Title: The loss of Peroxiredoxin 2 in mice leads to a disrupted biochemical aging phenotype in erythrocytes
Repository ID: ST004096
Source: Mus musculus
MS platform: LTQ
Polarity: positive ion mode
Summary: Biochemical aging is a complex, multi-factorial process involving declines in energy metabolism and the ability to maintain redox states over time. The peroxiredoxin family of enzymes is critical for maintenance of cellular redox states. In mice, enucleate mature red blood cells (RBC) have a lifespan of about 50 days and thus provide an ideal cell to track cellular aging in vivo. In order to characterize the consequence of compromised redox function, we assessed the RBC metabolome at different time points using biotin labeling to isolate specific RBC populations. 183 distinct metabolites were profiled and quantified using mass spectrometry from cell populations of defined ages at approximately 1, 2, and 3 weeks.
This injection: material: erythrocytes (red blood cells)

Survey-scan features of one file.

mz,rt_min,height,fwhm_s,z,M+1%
537.1,5.16,6.3e4,3,-,-
676.7,5.16,5.9e4,2,1,41
320.2,5.16,5.3e4,2,-,-
292.1,5.16,4.2e4,2,-,-
541.6,5.16,3.6e4,2,-,-
243.2,5.16,3.6e4,3,-,-
331.2,5.16,3.3e4,6,-,-
504.6,5.16,3.2e4,2,-,-
702.0,5.16,2.8e4,3,-,-
505.9,5.16,2.1e4,4,-,-
675.8,5.16,2.1e4,2,-,-
614.4,5.16,2.0e4,4,-,-
696.3,5.16,1.8e4,6,-,-
771.9,5.16,1.0e4,3,-,-
468.3,5.17,7.2e4,2,-,-
434.8,5.17,6.1e4,6,-,-
276.0,5.17,4.9e4,4,-,-
403.3,5.17,4.1e4,3,-,-
289.1,5.17,3.9e4,3,-,-
621.5,5.17,3.7e4,2,-,-
700.5,5.17,3.3e4,2,-,-
270.2,5.17,3.0e4,5,-,-
503.6,5.17,2.8e4,3,-,-
556.4,5.17,2.6e4,2,-,-
406.3,5.17,2.4e4,10,-,-
497.3,5.17,2.0e4,4,-,-
765.7,5.17,1.4e4,2,-,-
641.0,5.17,1.2e4,2,-,-
794.3,5.17,1.1e4,4,-,-
784.4,5.17,3.3e4,4,-,-
350.2,5.17,3.0e4,3,-,-
293.3,5.17,2.8e4,6,-,-
514.5,5.17,2.0e4,4,-,-
821.9,5.17,1.9e4,6,-,-
786.4,5.17,1.9e4,9,-,-
472.3,5.18,5.0e4,2,-,-
477.3,5.18,4.9e4,4,-,-
733.3,5.18,2.8e4,1,-,-
207.1,5.19,6.1e4,5,-,-
478.4,5.19,2.8e4,2,-,-
817.8,5.19,1.7e4,2,-,-
706.6,5.19,1.6e4,5,-,-
588.3,5.19,1.5e4,4,-,-
666.8,5.19,5.9e4,3,-,-
486.3,5.19,4.7e4,1,1,44
650.5,5.19,4.4e4,3,-,-
465.6,5.19,3.7e4,3,-,-
776.2,5.19,2.8e4,2,-,-
635.9,5.19,2.8e4,4,-,-
490.3,5.19,2.7e4,8,-,-
643.6,5.19,2.7e4,6,-,-
766.5,5.19,2.5e4,2,-,-
605.5,5.19,2.4e4,2,-,-
663.2,5.19,2.3e4,5,-,-
611.4,5.19,2.3e4,5,-,-
767.4,5.19,2.2e4,2,-,-
656.3,5.19,2.2e4,4,-,-
628.0,5.19,1.6e4,2,-,-
513.2,5.19,1.5e4,3,-,-
466.0,5.20,7.1e4,2,-,-
376.3,5.20,6.3e4,3,-,-
378.9,5.20,6.0e4,2,-,-
768.1,5.20,5.8e4,2,-,-
343.2,5.20,5.8e4,3,-,-
467.2,5.20,5.0e4,4,-,-
459.2,5.20,4.9e4,4,1,46
759.9,5.20,4.0e4,2,-,-
642.4,5.20,3.9e4,2,-,-
458.1,5.20,3.4e4,4,-,-
591.4,5.20,3.2e4,7,-,-
721.5,5.20,3.1e4,2,-,-
791.6,5.20,2.7e4,9,-,-
465.2,5.20,2.6e4,3,-,-
462.6,5.20,2.5e4,3,-,-
780.4,5.20,2.3e4,2,-,-
839.6,5.20,2.1e4,2,-,-
570.0,5.20,2.0e4,4,-,-
859.4,5.20,1.9e4,2,-,-
790.5,5.20,1.6e4,7,-,-
619.6,5.20,1.5e4,2,-,-
793.2,5.20,1.5e4,2,-,-
489.3,5.21,5.7e4,2,1,48
644.9,5.21,5.4e4,3,-,-
319.2,5.21,5.2e4,3,-,-
825.6,5.21,4.2e4,2,-,-
381.3,5.21,4.1e4,5,-,-
806.8,5.21,3.9e4,2,-,-
675.3,5.21,3.2e4,2,-,-
369.3,5.21,3.1e4,16,-,-
735.4,5.21,2.7e4,2,-,-
615.3,5.21,2.3e4,7,-,-
889.4,5.21,2.0e4,2,-,-
237.2,5.21,2.0e4,7,-,-
455.4,5.21,1.8e4,2,-,-
115.2,5.21,1.7e4,6,-,-
451.2,5.21,1.5e4,5,-,-
509.3,5.21,1.3e4,1,-,-
569.0,5.21,1.1e4,2,-,-
824.9,5.21,3.7e4,5,-,-
679.4,5.21,3.6e4,4,-,-
807.9,5.21,3.3e4,2,-,-
811.6,5.21,3.0e4,5,-,-
518.3,5.21,2.9e4,6,-,-
314.5,5.21,2.9e4,3,-,-
284.2,5.21,2.8e4,17,-,-
687.8,5.21,2.4e4,7,-,-
308.3,5.21,2.3e4,6,-,-
875.5,5.21,1.9e4,3,-,-
542.8,5.21,1.8e4,3,-,-
854.2,5.21,1.7e4,2,-,-
235.2,5.22,5.1e4,2,-,-
561.3,5.22,2.5e4,1,-,-
762.5,5.22,2.5e4,7,-,-
584.4,5.22,2.4e4,2,-,-
540.2,5.22,2.4e4,9,-,-
594.1,5.22,1.9e4,3,-,-
841.1,5.22,1.0e4,3,-,-
601.1,5.23,5.5e4,3,-,-
245.2,5.23,4.6e4,5,-,-
760.4,5.23,3.8e4,4,-,-
477.5,5.23,3.6e4,2,-,-
551.9,5.23,2.9e4,6,-,-
232.1,5.23,2.7e4,16,-,-
674.2,5.23,2.4e4,5,-,-
467.0,5.23,2.3e4,4,-,-
535.3,5.23,2.2e4,3,-,-
705.5,5.23,2.1e4,2,-,-
660.7,5.23,2.0e4,4,-,-
266.1,5.23,1.6e4,6,-,-
480.0,5.23,5.6e4,6,1,51
446.3,5.23,4.9e4,6,-,-
164.2,5.23,4.5e4,13,-,-
801.4,5.23,4.0e4,5,-,-
242.2,5.23,3.9e4,4,-,-
603.3,5.23,3.0e4,2,-,-
249.2,5.23,2.8e4,4,-,-
550.5,5.23,2.8e4,3,-,-
672.4,5.23,2.7e4,4,-,-
212.1,5.23,2.1e4,9,-,-
784.8,5.23,2.1e4,5,-,-
867.7,5.23,1.9e4,4,-,-
595.3,5.23,1.9e4,4,-,-
773.5,5.23,1.9e4,6,-,-
703.9,5.23,1.7e4,4,-,-
546.2,5.24,5.6e4,2,-,-
293.0,5.24,4.7e4,2,-,-
363.2,5.24,4.5e4,2,-,-
366.3,5.24,4.3e4,6,-,-
485.2,5.24,2.7e4,5,-,-
832.2,5.24,2.7e4,4,-,-
684.1,5.24,2.6e4,2,-,-
568.3,5.24,2.5e4,4,-,-
844.4,5.24,2.1e4,5,-,-
570.7,5.24,2.0e4,4,-,-
593.3,5.24,1.5e4,4,-,-
565.4,5.24,1.5e4,4,-,-
481.9,5.25,4.8e4,5,-,-
265.2,5.25,3.5e4,3,-,-
782.3,5.25,2.6e4,5,-,-
879.3,5.25,2.4e4,4,-,-
636.3,5.25,1.4e4,3,-,-
365.2,5.25,6.2e4,3,-,-
408.0,5.25,5.3e4,5,-,-
213.2,5.25,4.9e4,5,-,-
310.1,5.25,4.2e4,3,-,-
789.5,5.25,2.9e4,3,-,-
876.6,5.25,2.7e4,5,-,-
708.5,5.25,2.6e4,4,-,-
596.3,5.25,2.4e4,7,-,-
849.4,5.25,1.4e4,4,-,-
508.1,5.25,1.2e4,4,-,-
272.1,5.26,6.4e4,3,-,-
862.2,5.26,5.2e4,4,-,-
867.0,5.26,3.8e4,3,-,-
187.1,5.26,2.9e4,17,-,-
231.1,5.26,2.8e4,5,-,-
691.1,5.26,2.4e4,5,-,-
572.4,5.26,2.2e4,9,-,-
549.4,5.26,2.2e4,5,-,-
694.7,5.26,1.9e4,4,-,-
190.1,5.26,1.7e4,14,-,-
698.3,5.26,1.6e4,3,-,-
598.1,5.26,1.5e4,3,-,-
902.0,5.26,1.3e4,4,-,-
795.8,5.26,1.3e4,3,-,-
856.9,5.27,7.2e4,3,-,-
831.9,5.27,5.8e4,5,-,-
649.8,5.27,4.9e4,5,-,-
255.2,5.27,3.7e4,7,-,-
267.2,5.27,3.4e4,3,-,-
874.2,5.27,3.2e4,6,-,-
483.0,5.27,2.7e4,5,-,-
529.0,5.27,2.3e4,3,-,-
784.4,5.27,2.0e4,3,-,-
145.2,5.27,2.0e4,7,-,-
563.4,5.27,1.9e4,4,-,-
757.9,5.27,1.7e4,4,-,-
558.3,5.27,1.6e4,5,-,-
731.3,5.27,1.4e4,4,-,-
553.0,5.27,1.4e4,4,-,-
